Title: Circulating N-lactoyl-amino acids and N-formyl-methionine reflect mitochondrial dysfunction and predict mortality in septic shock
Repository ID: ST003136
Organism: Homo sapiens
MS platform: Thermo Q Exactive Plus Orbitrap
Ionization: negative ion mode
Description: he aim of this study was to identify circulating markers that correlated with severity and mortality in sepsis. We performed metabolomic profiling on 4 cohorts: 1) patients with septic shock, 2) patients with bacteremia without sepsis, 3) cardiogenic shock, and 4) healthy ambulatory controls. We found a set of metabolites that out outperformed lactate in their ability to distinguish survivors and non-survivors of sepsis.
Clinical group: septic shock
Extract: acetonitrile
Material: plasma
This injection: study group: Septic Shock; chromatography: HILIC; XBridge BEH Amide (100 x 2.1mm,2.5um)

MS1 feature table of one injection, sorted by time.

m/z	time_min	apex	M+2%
457.172	2.37	1.4e5	-
745.306	2.37	1.2e5	-
721.308	2.37	1.0e5	-
169.062	2.37	9.5e4	-
540.331	2.37	8.4e4	-
492.215	2.37	8.1e4	-
657.307	2.37	6.7e4	-
160.040	2.37	5.8e4	-
268.127	2.37	5.5e4	-
526.294	2.37	5.5e4	-
256.083	2.37	4.2e4	-
132.020	2.37	4.0e4	-
478.294	2.39	4.2e5	-
309.055	2.39	3.1e5	-
174.056	2.39	3.0e5	-
181.054	2.39	1.1e5	-
663.223	2.39	1.0e5	-
241.075	2.39	1.0e5	-
590.261	2.39	8.7e4	-
174.043	2.39	7.0e4	-
396.113	2.39	5.8e4	-
236.971	2.39	3.6e4	-
413.117	2.39	3.2e4	-
180.012	2.41	3.6e5	-
131.067	2.41	8.0e4	-
149.945	2.41	5.2e4	-
127.040	2.43	4.4e5	-
265.065	2.43	6.7e4	-
110.036	2.43	6.5e4	-
369.394	2.43	4.8e4	-
454.133	2.43	4.6e4	-
432.151	2.45	2.7e5	-
427.114	2.45	7.5e4	-
498.262	2.45	3.5e4	-
469.081	2.47	1.4e5	-
476.278	2.49	7.4e5	-
145.014	2.49	1.2e5	-
136.892	2.49	8.0e4	-
100.986	2.49	5.5e4	-
89.025	2.51	5.4e5	-
169.123	2.51	2.4e5	-
85.066	2.51	2.0e5	-
181.009	2.51	1.1e5	-
133.076	2.51	1.0e5	-
131.077	2.51	8.9e4	-
74.024	2.51	8.8e4	-
131.067	2.51	8.8e4	-
83.025	2.53	9.9e5	-
145.051	2.53	5.4e5	-
92.035	2.53	3.7e5	-
452.278	2.53	3.2e5	-
657.332	2.53	3.1e5	-
510.253	2.53	2.0e5	-
108.022	2.53	1.8e5	-
99.007	2.53	1.8e5	-
311.071	2.53	1.7e5	-
802.475	2.53	1.7e5	-
176.984	2.53	1.5e5	-
548.094	2.53	1.5e5	-
141.019	2.53	1.5e5	-
261.631	2.53	1.4e5	-
392.140	2.53	1.3e5	-
368.920	2.53	1.1e5	-
227.067	2.53	9.4e4	-
309.207	2.53	9.2e4	-
256.628	2.53	9.1e4	-
162.022	2.53	8.8e4	-
123.045	2.53	8.5e4	-
187.098	2.53	8.4e4	-
194.046	2.53	7.9e4	-
179.056	2.53	6.1e4	-
213.078	2.53	6.0e4	-
239.092	2.53	5.7e4	-
469.190	2.53	5.2e4	-
136.991	2.53	5.0e4	-
287.612	2.55	6.2e5	-
175.098	2.55	5.5e5	-
192.067	2.55	4.8e5	-
295.112	2.55	4.5e5	-
512.269	2.55	4.3e5	-
319.140	2.55	3.5e5	-
444.276	2.55	3.2e5	-
183.103	2.55	2.9e5	-
351.165	2.55	2.1e5	-
469.227	2.55	2.1e5	-
600.229	2.55	2.0e5	-
287.087	2.55	1.7e5	-
653.390	2.55	1.7e5	-
511.218	2.55	1.6e5	-
199.098	2.55	1.4e5	-
312.128	2.55	1.4e5	-
334.162	2.55	1.3e5	-
315.136	2.55	1.3e5	-
369.228	2.55	1.2e5	-
138.020	2.55	1.1e5	-
465.322	2.55	1.1e5	-
232.979	2.55	1.1e5	-
203.129	2.55	9.5e4	-
102.020	2.55	9.5e4	-
296.617	2.55	9.4e4	-
172.098	2.55	9.0e4	-
381.119	2.55	8.4e4	-
171.066	2.55	8.0e4	-
429.213	2.55	8.0e4	-
197.082	2.55	7.8e4	-
187.061	2.55	7.1e4	-
245.103	2.55	6.5e4	-
227.129	2.55	6.3e4	-
224.065	2.55	6.1e4	-
156.012	2.55	6.0e4	-
186.077	2.55	4.9e4	-
119.017	2.57	9.8e5	-
202.109	2.57	8.1e5	-
103.015	2.57	7.7e5	-
268.029	2.57	6.8e5	-
283.264	2.57	5.3e5	-
209.046	2.57	4.9e5	-
357.184	2.57	4.3e5	-
76.970	2.57	4.2e5	-
530.310	2.57	3.8e5	-
327.154	2.57	3.6e5	-
389.091	2.57	3.4e5	-
196.994	2.57	3.1e5	-
348.178	2.57	3.0e5	-
218.031	2.57	3.0e5	-
335.152	2.57	2.8e5	-
336.160	2.57	2.8e5	-
469.172	2.57	2.8e5	-
183.030	2.57	2.8e5	-
88.004	2.57	2.7e5	-
182.028	2.57	2.5e5	-
131.035	2.57	2.3e5	-
213.086	2.57	2.2e5	-
117.929	2.57	2.2e5	-
154.947	2.57	1.9e5	-
232.925	2.57	1.8e5	-
261.613	2.57	1.8e5	-
185.118	2.57	1.6e5	-
383.135	2.57	1.6e5	-
179.038	2.57	1.6e5	-
106.059	2.57	1.6e5	-
173.957	2.57	1.6e5	-
157.051	2.57	1.5e5	-
297.059	2.57	1.4e5	-
596.288	2.57	1.4e5	-
314.129	2.57	1.3e5	-
195.115	2.57	1.3e5	-
143.071	2.57	1.2e5	-
269.628	2.57	1.2e5	-
114.934	2.57	1.1e5	-
326.146	2.57	1.1e5	-
96.978	2.57	1.1e5	-
285.207	2.57	1.1e5	-
254.961	2.57	1.1e5	-
369.399	2.57	1.0e5	-
145.062	2.57	1.0e5	-
174.955	2.57	9.7e4	-
358.173	2.57	9.6e4	-
199.007	2.57	9.5e4	-
159.066	2.57	9.4e4	-
283.139	2.57	9.3e4	-
301.102	2.57	8.8e4	-
156.001	2.57	8.7e4	-
169.087	2.57	8.4e4	-
439.161	2.57	8.1e4	-
439.271	2.57	7.9e4	-
365.125	2.57	7.7e4	-
111.009	2.57	7.7e4	-
120.017	2.57	7.7e4	-
263.628	2.57	7.6e4	-
454.118	2.57	6.8e4	-
633.401	2.57	6.6e4	-
499.293	2.57	6.3e4	-
280.236	2.57	5.9e4	-
317.115	2.57	5.3e4	-
397.260	2.57	5.1e4	-
256.083	2.57	4.8e4	-
513.276	2.59	3.9e5	-
157.087	2.59	3.1e5	-
293.176	2.59	2.6e5	-
97.030	2.59	2.5e5	-
71.014	2.59	2.5e5	-
315.042	2.59	2.3e5	-
730.299	2.59	2.0e5	-
181.087	2.59	1.9e5	-
143.035	2.59	1.8e5	-
95.980	2.59	1.8e5	-
356.176	2.59	1.8e5	-
344.157	2.59	1.7e5	-
460.307	2.59	1.5e5	-
525.224	2.59	1.4e5	-
350.175	2.59	1.4e5	-
201.113	2.59	1.3e5	-
112.079	2.59	1.3e5	-
136.052	2.59	1.2e5	-
335.136	2.59	1.2e5	-
536.267	2.59	1.2e5	-
200.986	2.59	1.1e5	-
282.252	2.59	1.1e5	-
241.615	2.59	1.1e5	-
